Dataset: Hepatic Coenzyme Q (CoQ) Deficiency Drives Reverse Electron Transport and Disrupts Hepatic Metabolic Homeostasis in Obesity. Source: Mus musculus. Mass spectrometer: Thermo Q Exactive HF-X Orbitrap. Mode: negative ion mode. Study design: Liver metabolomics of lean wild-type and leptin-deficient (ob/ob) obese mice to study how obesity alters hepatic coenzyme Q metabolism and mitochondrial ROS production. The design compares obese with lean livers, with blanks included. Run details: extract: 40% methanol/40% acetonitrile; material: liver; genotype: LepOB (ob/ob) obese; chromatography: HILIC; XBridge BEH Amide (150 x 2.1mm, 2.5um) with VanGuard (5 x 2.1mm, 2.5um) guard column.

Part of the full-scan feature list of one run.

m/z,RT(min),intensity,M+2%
262.070,5.23,2.4e4,-
216.944,5.23,2.0e4,-
247.040,5.23,1.7e4,-
118.927,5.23,1.4e4,-
210.932,5.23,1.3e4,-
146.046,5.25,6.4e4,-
245.043,5.25,5.6e4,-
158.909,5.25,4.1e4,-
226.997,5.25,3.1e4,-
272.062,5.25,3.1e4,-
96.977,5.25,2.3e4,-
209.067,5.25,2.2e4,-
155.947,5.25,1.8e4,-
235.954,5.25,1.3e4,-
144.976,5.25,1.3e4,-
173.057,5.27,2.2e4,-
96.970,5.27,1.7e4,-
182.032,5.27,1.3e4,-
234.976,5.30,8.1e4,-
338.999,5.30,6.9e4,-
143.916,5.30,4.3e4,-
322.967,5.30,4.0e4,-
236.971,5.30,3.7e4,-
176.984,5.30,3.5e4,-
196.902,5.30,3.1e4,-
146.082,5.30,2.9e4,-
142.996,5.30,2.9e4,-
217.061,5.30,2.3e4,-
99.926,5.30,2.3e4,-
362.960,5.30,2.1e4,-
99.972,5.30,1.9e4,-
283.029,5.30,1.8e4,-
240.964,5.30,1.8e4,-
140.957,5.30,1.8e4,-
498.984,5.30,1.7e4,-
100.986,5.30,1.6e4,-
141.031,5.30,1.4e4,-
368.977,5.30,1.3e4,-
217.178,5.30,1.2e4,-
381.009,5.32,1.3e5,-
230.766,5.32,1.2e5,-
234.762,5.32,1.1e5,-
374.992,5.32,1.0e5,-
256.996,5.32,9.7e4,-
181.010,5.32,8.1e4,-
246.981,5.32,7.5e4,-
176.949,5.32,7.5e4,-
141.048,5.32,4.8e4,-
195.906,5.32,4.7e4,-
176.817,5.32,4.4e4,-
116.973,5.32,4.1e4,-
204.971,5.32,4.1e4,-
463.012,5.32,4.1e4,-
236.759,5.32,3.7e4,-
456.995,5.32,3.5e4,-
236.953,5.32,3.4e4,-
146.966,5.32,3.0e4,-
421.002,5.32,3.0e4,-
286.974,5.32,2.8e4,-
114.934,5.32,2.6e4,-
158.993,5.32,2.5e4,-
404.971,5.32,2.2e4,-
132.896,5.32,2.2e4,-
422.998,5.32,2.1e4,-
181.917,5.32,2.0e4,-
254.961,5.32,2.0e4,-
332.982,5.32,2.0e4,-
270.943,5.32,1.9e4,-
180.813,5.32,1.7e4,-
414.985,5.32,1.7e4,-
143.991,5.32,1.6e4,-
352.946,5.32,1.4e4,-
280.957,5.32,1.3e4,-
346.929,5.32,1.3e4,-
180.943,5.34,2.0e4,-
180.813,5.34,1.6e4,-
416.981,5.34,1.2e4,-
128.072,5.36,3.9e4,-
102.056,5.36,2.0e4,-
340.995,5.36,1.8e4,-
184.059,5.36,1.3e4,-
105.019,5.39,8.2e4,-
159.887,5.39,4.9e4,-
356.064,5.39,3.2e4,-
280.078,5.39,2.5e4,-
98.907,5.39,2.0e4,-
528.688,5.39,2.0e4,-
224.993,5.39,1.6e4,-
186.923,5.39,1.6e4,-
304.071,5.41,1.5e5,-
220.996,5.41,1.5e5,-
219.007,5.41,8.8e4,-
137.918,5.41,7.9e4,-
274.061,5.41,7.2e4,-
213.970,5.41,5.1e4,-
300.010,5.41,4.7e4,-
145.051,5.41,4.6e4,-
178.925,5.41,4.5e4,-
261.029,5.41,3.8e4,-
140.925,5.41,3.8e4,-
203.023,5.41,3.1e4,-
88.978,5.41,2.1e4,-
196.025,5.41,2.0e4,-
163.061,5.41,2.0e4,-
173.082,5.41,1.8e4,-
139.915,5.41,1.8e4,-
261.979,5.41,1.6e4,-
119.061,5.41,1.3e4,-
156.997,5.43,1.3e5,-
103.957,5.43,1.1e5,-
160.908,5.43,1.1e5,-
225.062,5.43,5.0e4,-
116.918,5.43,5.0e4,-
252.066,5.43,4.5e4,-
128.035,5.43,3.5e4,-
179.187,5.43,3.3e4,-
139.916,5.43,2.6e4,-
280.950,5.43,2.0e4,-
203.835,5.43,1.9e4,-
125.007,5.43,1.8e4,-
270.091,5.43,1.6e4,-
116.900,5.43,1.6e4,-
308.099,5.43,1.6e4,-
137.987,5.43,1.5e4,-
161.009,5.43,1.4e4,-
360.130,5.43,1.3e4,-
89.070,5.43,1.3e4,-
209.031,5.43,1.3e4,-
141.913,5.43,1.2e4,-
225.796,5.46,1.4e5,-
276.955,5.46,1.4e5,65
155.046,5.46,1.3e5,-
514.673,5.46,1.2e5,-
114.920,5.46,1.1e5,-
196.073,5.46,1.1e5,-
179.101,5.46,5.9e4,-
367.136,5.46,5.3e4,-
320.988,5.46,3.8e4,-
252.945,5.46,3.2e4,-
293.971,5.46,2.5e4,-
128.918,5.46,2.4e4,-
322.084,5.46,2.3e4,-
205.833,5.46,2.2e4,-
145.062,5.46,2.0e4,-
441.030,5.46,1.6e4,-
283.069,5.46,1.6e4,-
178.465,5.46,1.4e4,-
463.328,5.46,1.3e4,-
255.770,5.46,1.3e4,-
125.072,5.46,1.2e4,-
179.013,5.48,6.5e4,-
140.987,5.48,4.0e4,-
118.981,5.48,3.7e4,-
89.009,5.48,2.9e4,-
160.977,5.48,2.1e4,-
402.991,5.48,1.7e4,-
253.217,5.48,1.6e4,-
205.053,5.48,1.5e4,-
419.049,5.50,5.7e4,-
495.035,5.50,3.0e4,-
179.145,5.50,2.6e4,-
113.003,5.50,2.2e4,-
238.985,5.50,1.5e4,-
397.067,5.50,1.5e4,-
214.976,5.50,1.3e4,-
111.020,5.50,1.2e4,-
501.052,5.52,3.2e4,-
311.006,5.52,2.4e4,-
171.028,5.52,2.3e4,-
287.052,5.52,2.2e4,-
188.972,5.52,2.2e4,-
126.905,5.52,1.8e4,-
208.065,5.52,1.4e4,-
561.073,5.52,1.3e4,-
473.239,5.52,1.3e4,-
244.807,5.52,1.2e4,-
129.020,5.54,1.2e5,-
269.088,5.54,1.1e5,-
84.009,5.54,1.1e5,-
99.009,5.54,1.0e5,-
115.040,5.54,8.0e4,-
75.009,5.54,8.0e4,-
97.030,5.54,8.0e4,-
195.051,5.54,5.1e4,-
99.045,5.54,4.0e4,-
277.024,5.54,3.8e4,-
114.902,5.54,3.4e4,-
221.012,5.54,3.3e4,-
302.998,5.54,2.8e4,-
343.062,5.54,2.2e4,-
381.102,5.54,2.2e4,-
217.061,5.54,2.2e4,-
247.014,5.54,1.9e4,-
539.090,5.54,1.7e4,-
116.899,5.54,1.5e4,-
179.650,5.54,1.4e4,-
163.908,5.54,1.3e4,-
179.386,5.54,1.3e4,-
153.017,5.56,1.3e5,-
83.014,5.56,1.2e5,-
